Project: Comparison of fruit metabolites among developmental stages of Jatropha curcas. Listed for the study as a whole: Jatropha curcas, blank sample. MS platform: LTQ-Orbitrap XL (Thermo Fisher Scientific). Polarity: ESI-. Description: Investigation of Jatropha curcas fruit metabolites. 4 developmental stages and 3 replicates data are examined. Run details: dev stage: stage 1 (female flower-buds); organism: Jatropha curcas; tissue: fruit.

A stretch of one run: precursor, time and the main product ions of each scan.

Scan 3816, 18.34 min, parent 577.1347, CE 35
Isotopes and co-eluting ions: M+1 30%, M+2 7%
245.1632,"4"|287.1187,"6"|289.1416,"21"|299.0909,"5"|407.1034,"45"|424.9707,"100"|451.0840,"26"|559.1187,"11"

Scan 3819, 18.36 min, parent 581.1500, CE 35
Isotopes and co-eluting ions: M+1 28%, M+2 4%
209.1659,"5"|239.1599,"8"|269.1855,"8"|299.0866,"5"|329.0776,"6"|371.0985,"60"|401.0612,"70"|419.0806,"12"|431.2003,"29"|443.1487,"13"|461.0098,"100"|473.1097,"19"|490.9735,"86"|503.0661,"9"|521.1111,"8"|545.1333,"4"|563.0801,"23"

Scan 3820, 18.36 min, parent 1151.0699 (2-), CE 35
1008.8660,"7"|1044.6670,"5"|1052.7861,"5"|1070.7648,"52"|1088.5654,"30"|1113.8289,"37"|1114.5844,"100"|1130.5543,"4"|1131.4767,"5"|1132.5067,"14"

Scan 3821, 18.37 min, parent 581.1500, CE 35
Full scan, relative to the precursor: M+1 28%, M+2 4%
239.0852,"5"|240.1114,"5"|270.1350,"5"|330.0552,"6"|371.0219,"22"|372.1686,"45"|401.1094,"25"|402.0972,"59"|419.1266,"6"|420.2245,"11"|431.0198,"7"|432.0602,"27"|444.1600,"12"|461.2213,"26"|462.1422,"100"|473.1976,"4"|474.0941,"18"|491.1795,"15"|492.0133,"82"|504.1061,"10"|522.1518,"11"|564.0680,"33"

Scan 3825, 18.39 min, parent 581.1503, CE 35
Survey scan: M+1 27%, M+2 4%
209.0776,"4"|239.1414,"7"|269.2511,"7"|299.1195,"5"|329.0558,"5"|371.0714,"56"|401.0496,"63"|419.1249,"11"|431.1304,"28"|443.0397,"15"|461.0851,"100"|473.1387,"17"|490.9507,"73"|503.1480,"8"|521.1779,"6"|545.1276,"4"|563.1559,"21"

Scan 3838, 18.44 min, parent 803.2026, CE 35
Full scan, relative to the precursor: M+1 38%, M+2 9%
302.8236,"8"|344.9576,"40"|465.1247,"100"|482.9841,"4"|639.0190,"16"|649.1027,"6"|652.1340,"11"|665.2397,"9"|759.0582,"48"|785.1961,"23"

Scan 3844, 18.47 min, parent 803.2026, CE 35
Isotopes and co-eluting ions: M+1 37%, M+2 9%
303.1221,"10"|345.1610,"15"|465.0946,"100"|633.3359,"5"|637.3713,"10"|745.4009,"6"|758.9079,"14"|772.0752,"4"|785.0096,"9"

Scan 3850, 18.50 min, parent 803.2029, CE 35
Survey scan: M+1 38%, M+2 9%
303.2526,"7"|345.1541,"19"|465.0580,"100"|483.0165,"9"|640.9202,"5"|650.0847,"6"|678.2904,"5"|758.9197,"17"|761.2913,"5"

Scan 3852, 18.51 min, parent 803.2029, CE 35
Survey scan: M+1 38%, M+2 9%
465.0690,"100"|466.2429,"35"|545.1537,"14"|576.7242,"10"|582.8203,"27"|611.3801,"6"|629.9444,"30"|684.1780,"11"|735.8309,"15"|739.0812,"10"|740.8693,"18"|759.8667,"11"|784.4741,"23"|785.9290,"21"

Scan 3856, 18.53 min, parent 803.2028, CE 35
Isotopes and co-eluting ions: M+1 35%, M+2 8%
327.2935,"16"|375.1747,"9"|400.9348,"9"|453.3097,"6"|465.0699,"100"|479.1027,"10"|486.1426,"21"|581.3422,"8"|604.7443,"8"|632.9796,"6"|638.9874,"10"|641.3137,"9"|652.0175,"6"|705.1512,"14"|740.4641,"5"|758.9387,"26"|767.4146,"8"|784.9927,"31"

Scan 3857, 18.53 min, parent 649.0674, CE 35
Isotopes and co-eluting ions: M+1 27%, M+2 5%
613.0545,"7"|630.2882,"14"|630.9452,"100"

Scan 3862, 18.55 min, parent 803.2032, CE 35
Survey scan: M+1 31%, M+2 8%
295.0202,"5"|305.3171,"9"|327.1580,"11"|336.9653,"7"|344.9979,"8"|465.1644,"100"|479.2352,"11"|483.2122,"8"|497.2173,"12"|533.0263,"8"|620.1989,"10"|621.4288,"18"|639.7553,"14"|640.7849,"39"|641.4484,"8"|651.0961,"13"|653.1253,"11"|670.1324,"6"|705.6403,"11"|757.1247,"15"|759.1746,"67"|760.3288,"13"|770.9115,"15"|785.0448,"41"

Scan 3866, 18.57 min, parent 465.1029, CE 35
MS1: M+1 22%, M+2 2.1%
167.0585,"5"|235.1475,"5"|344.9626,"100"|355.0526,"4"|375.0508,"12"|447.0714,"6"

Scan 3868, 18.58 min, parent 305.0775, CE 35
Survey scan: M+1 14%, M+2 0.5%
115.0996,"16"|132.0409,"100"|144.1607,"5"|146.1209,"37"|171.0742,"16"|172.0737,"5"|189.1139,"96"|190.1559,"61"|207.1042,"12"|208.0583,"5"|243.1416,"19"|261.1545,"84"|287.0135,"60"

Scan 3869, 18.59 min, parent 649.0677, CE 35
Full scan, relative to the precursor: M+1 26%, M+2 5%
612.8843,"8"|630.2407,"7"|630.9265,"100"|640.0048,"4"

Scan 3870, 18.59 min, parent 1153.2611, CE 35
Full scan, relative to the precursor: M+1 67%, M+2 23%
405.1190,"7"|407.1770,"17"|413.0469,"7"|449.1802,"14"|451.0554,"8"|557.1392,"9"|575.0930,"48"|577.0576,"39"|587.1028,"8"|694.9784,"22"|701.0232,"24"|736.9542,"14"|739.1288,"41"|820.9816,"7"|830.9548,"8"|847.0848,"19"|856.9259,"9"|862.9348,"56"|864.9492,"100"|874.8643,"7"|906.8193,"19"|965.0499,"13"|982.3859,"7"|983.0559,"98"|1001.0380,"46"|1026.3359,"10"|1027.0095,"78"|1134.9058,"70"

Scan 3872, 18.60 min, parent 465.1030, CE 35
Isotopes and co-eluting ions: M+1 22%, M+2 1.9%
167.1155,"5"|235.1782,"4"|345.0436,"100"|355.0817,"4"|375.0758,"10"|447.0015,"5"

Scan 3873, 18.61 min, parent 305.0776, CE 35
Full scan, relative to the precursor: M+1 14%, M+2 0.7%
115.1267,"19"|132.0467,"100"|146.1477,"35"|171.0685,"14"|172.1138,"4"|189.0480,"93"|190.0735,"62"|207.0641,"9"|208.1193,"5"|243.0792,"19"|261.1469,"85"|287.0521,"57"

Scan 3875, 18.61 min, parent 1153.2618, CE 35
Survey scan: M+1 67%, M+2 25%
405.0603,"9"|407.2485,"16"|413.1351,"7"|425.1103,"7"|449.0303,"11"|451.0611,"8"|575.0795,"35"|577.0061,"40"|683.0751,"7"|695.0037,"16"|700.8666,"21"|737.1020,"10"|738.9744,"37"|820.9115,"7"|831.0071,"7"|846.9209,"19"|857.1401,"7"|862.9890,"45"|864.8525,"100"|875.0034,"7"|906.5085,"7"|907.1124,"13"|965.0912,"13"|983.0914,"91"|1001.0388,"43"|1026.9539,"91"|1134.2908,"12"|1134.9254,"61"

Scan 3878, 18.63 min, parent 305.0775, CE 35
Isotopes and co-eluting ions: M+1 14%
115.0994,"18"|132.1375,"100"|146.0538,"36"|171.0416,"16"|189.1093,"92"|190.1287,"59"|207.0859,"12"|208.1688,"6"|243.0498,"17"|261.1151,"84"|287.0368,"54"

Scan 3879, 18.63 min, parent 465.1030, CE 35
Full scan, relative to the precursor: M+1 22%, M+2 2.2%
167.1418,"5"|235.0802,"5"|345.0417,"100"|375.1087,"10"|447.0608,"4"

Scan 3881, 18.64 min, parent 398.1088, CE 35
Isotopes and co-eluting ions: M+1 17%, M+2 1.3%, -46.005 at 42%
351.9810,"100"

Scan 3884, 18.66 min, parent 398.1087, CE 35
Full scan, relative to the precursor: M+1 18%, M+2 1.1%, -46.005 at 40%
351.9608,"100"

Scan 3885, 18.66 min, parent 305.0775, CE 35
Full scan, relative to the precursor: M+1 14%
115.0082,"17"|132.1082,"100"|146.0803,"34"|171.0661,"15"|172.0896,"5"|189.0375,"87"|190.0542,"62"|207.1051,"18"|208.0782,"9"|243.0445,"19"|261.0581,"89"|287.1046,"52"

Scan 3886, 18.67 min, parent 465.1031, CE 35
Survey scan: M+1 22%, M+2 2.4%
167.0757,"5"|235.0996,"5"|345.0262,"100"|355.1161,"5"|375.0420,"10"|447.0584,"5"

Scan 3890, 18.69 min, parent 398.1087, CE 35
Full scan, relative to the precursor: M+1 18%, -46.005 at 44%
351.9914,"100"

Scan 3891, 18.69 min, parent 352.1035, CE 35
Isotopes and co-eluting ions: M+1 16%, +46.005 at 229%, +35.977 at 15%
190.0913,"100"|232.0964,"20"|261.9361,"17"|291.9790,"35"

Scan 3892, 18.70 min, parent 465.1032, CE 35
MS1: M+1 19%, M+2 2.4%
167.1354,"5"|235.0834,"5"|345.0045,"100"|355.0209,"5"|375.0300,"9"|447.0312,"5"|451.0409,"6"

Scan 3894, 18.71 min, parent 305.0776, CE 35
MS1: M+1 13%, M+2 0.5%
115.0613,"22"|132.0013,"97"|146.0889,"41"|171.1930,"17"|172.1571,"4"|189.0865,"100"|190.0356,"72"|207.0480,"39"|208.1236,"28"|243.0524,"17"|261.1696,"94"|287.0543,"71"

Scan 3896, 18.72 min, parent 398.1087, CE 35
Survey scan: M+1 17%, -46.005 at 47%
351.9879,"100"

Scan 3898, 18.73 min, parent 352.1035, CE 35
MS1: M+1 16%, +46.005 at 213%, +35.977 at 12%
190.0589,"100"|232.0800,"22"|261.9809,"20"|291.9448,"39"

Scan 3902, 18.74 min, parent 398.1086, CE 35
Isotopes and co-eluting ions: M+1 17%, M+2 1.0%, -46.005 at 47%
317.0151,"5"|351.9287,"100"

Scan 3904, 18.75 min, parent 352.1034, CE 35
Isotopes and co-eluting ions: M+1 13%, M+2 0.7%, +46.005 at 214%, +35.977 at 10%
190.0645,"100"|232.0793,"20"|262.0245,"21"|291.9807,"36"

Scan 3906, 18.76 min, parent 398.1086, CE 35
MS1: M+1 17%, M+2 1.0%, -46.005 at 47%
176.1304,"5"|191.0013,"100"|351.9859,"11"|352.7283,"8"

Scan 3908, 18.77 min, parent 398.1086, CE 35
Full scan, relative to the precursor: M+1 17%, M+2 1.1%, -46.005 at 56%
317.1510,"5"|352.0481,"100"

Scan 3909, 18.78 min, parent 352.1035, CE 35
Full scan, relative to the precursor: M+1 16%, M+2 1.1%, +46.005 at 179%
146.1665,"4"|190.0488,"100"|232.0875,"19"|262.0765,"22"|291.9600,"36"

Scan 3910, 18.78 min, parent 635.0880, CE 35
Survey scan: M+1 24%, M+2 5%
301.0237,"4"|313.1741,"10"|423.1152,"8"|465.0165,"100"|483.0273,"55"|617.0300,"4"

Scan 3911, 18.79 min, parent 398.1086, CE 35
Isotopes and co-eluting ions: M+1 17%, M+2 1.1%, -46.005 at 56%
176.1367,"5"|191.0226,"100"|352.0647,"10"|352.8346,"5"

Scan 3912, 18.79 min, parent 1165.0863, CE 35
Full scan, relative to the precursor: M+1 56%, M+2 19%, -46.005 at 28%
749.1204,"21"|824.6984,"18"|825.4082,"16"|841.9891,"49"|843.0634,"15"|849.1447,"17"|865.8231,"16"|867.8730,"23"|875.9608,"41"|877.0254,"76"|886.2900,"19"|931.0321,"15"|949.0203,"43"|950.7035,"21"|993.9749,"31"|1012.1865,"39"|1012.9843,"48"|1020.3341,"33"|1037.4707,"29"|1038.1007,"20"|1039.0225,"29"|1092.7837,"18"|1102.5884,"25"|1103.2618,"16"|1120.9387,"100"|1134.4193,"22"|1145.9221,"33"|1146.9578,"47"

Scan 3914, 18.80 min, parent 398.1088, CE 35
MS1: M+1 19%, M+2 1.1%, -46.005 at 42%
351.9580,"100"

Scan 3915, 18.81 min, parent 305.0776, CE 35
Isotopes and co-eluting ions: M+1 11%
115.0928,"18"|132.0557,"92"|146.1413,"32"|171.1483,"15"|172.0624,"5"|189.1427,"100"|190.0932,"53"|207.0900,"18"|208.1824,"6"|243.0985,"19"|261.1107,"86"|287.0773,"51"

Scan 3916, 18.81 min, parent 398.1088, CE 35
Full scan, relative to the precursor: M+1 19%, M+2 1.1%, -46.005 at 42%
176.1045,"5"|191.0138,"100"|351.9965,"7"|352.7383,"6"

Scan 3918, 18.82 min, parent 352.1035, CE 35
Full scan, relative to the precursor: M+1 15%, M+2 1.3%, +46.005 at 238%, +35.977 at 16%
146.1668,"4"|190.0389,"100"|232.1284,"20"|261.9429,"24"|292.0569,"41"

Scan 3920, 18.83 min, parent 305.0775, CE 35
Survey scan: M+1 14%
115.0583,"17"|132.0058,"100"|144.0906,"5"|146.0221,"39"|171.0839,"14"|189.1143,"93"|190.1203,"59"|207.0366,"10"|208.0670,"5"|243.0768,"19"|261.0873,"87"|287.0584,"57"

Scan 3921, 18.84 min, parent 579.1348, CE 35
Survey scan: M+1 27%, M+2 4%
369.1343,"14"|399.1134,"19"|429.2313,"6"|459.0791,"28"|471.1665,"8"|489.0744,"100"|519.0972,"17"|561.0648,"16"

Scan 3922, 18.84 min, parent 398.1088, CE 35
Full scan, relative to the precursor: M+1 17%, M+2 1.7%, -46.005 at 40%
317.1682,"5"|351.4195,"11"|352.0898,"100"

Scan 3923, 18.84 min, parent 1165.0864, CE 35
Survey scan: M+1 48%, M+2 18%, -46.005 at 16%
353.2029,"9"|499.1762,"8"|555.2103,"8"|604.9404,"11"|678.6322,"7"|722.9062,"14"|846.2999,"13"|868.2384,"7"|875.1680,"7"|886.4357,"22"|931.0863,"9"|932.5240,"8"|946.6969,"32"|948.8647,"42"|951.1017,"17"|981.6012,"14"|995.1548,"12"|1012.0852,"35"|1012.7782,"8"|1038.2186,"12"|1039.0413,"9"|1058.9792,"8"|1071.1346,"12"|1102.5596,"45"|1120.8457,"100"|1133.0254,"11"|1135.3406,"10"|1146.6892,"19"

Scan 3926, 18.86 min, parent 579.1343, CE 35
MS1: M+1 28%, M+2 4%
369.1953,"14"|399.1393,"19"|429.1097,"6"|459.0800,"24"|471.1812,"8"|489.0887,"100"|519.0449,"16"|561.1097,"14"

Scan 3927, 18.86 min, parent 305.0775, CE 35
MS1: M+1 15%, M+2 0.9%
115.0264,"20"|132.0453,"100"|144.0632,"5"|146.1051,"40"|171.1568,"16"|189.0482,"90"|190.0831,"66"|207.1043,"12"|208.1997,"5"|243.0801,"20"|261.1342,"91"|287.0536,"54"

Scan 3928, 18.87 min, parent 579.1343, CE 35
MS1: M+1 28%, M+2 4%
369.1780,"6"|370.1438,"11"|399.2057,"8"|400.1568,"16"|430.1501,"5"|459.2254,"8"|460.1354,"23"|472.1241,"8"|489.0729,"20"|490.1000,"100"|520.0902,"16"|562.1401,"16"

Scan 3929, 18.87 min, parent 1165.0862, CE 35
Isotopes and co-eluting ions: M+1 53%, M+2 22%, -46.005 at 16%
471.2236,"51"|559.1294,"13"|707.0895,"8"|724.1518,"49"|733.9363,"9"|861.4628,"8"|869.0791,"21"|876.0137,"10"|948.6486,"100"|951.0751,"24"|968.7196,"17"|993.6223,"25"|1012.9209,"48"|1014.6416,"20"|1039.4374,"10"|1070.8195,"45"|1073.6970,"24"|1076.9849,"19"|1080.4482,"45"|1102.5132,"53"|1110.0488,"20"|1120.6400,"80"|1121.4780,"31"
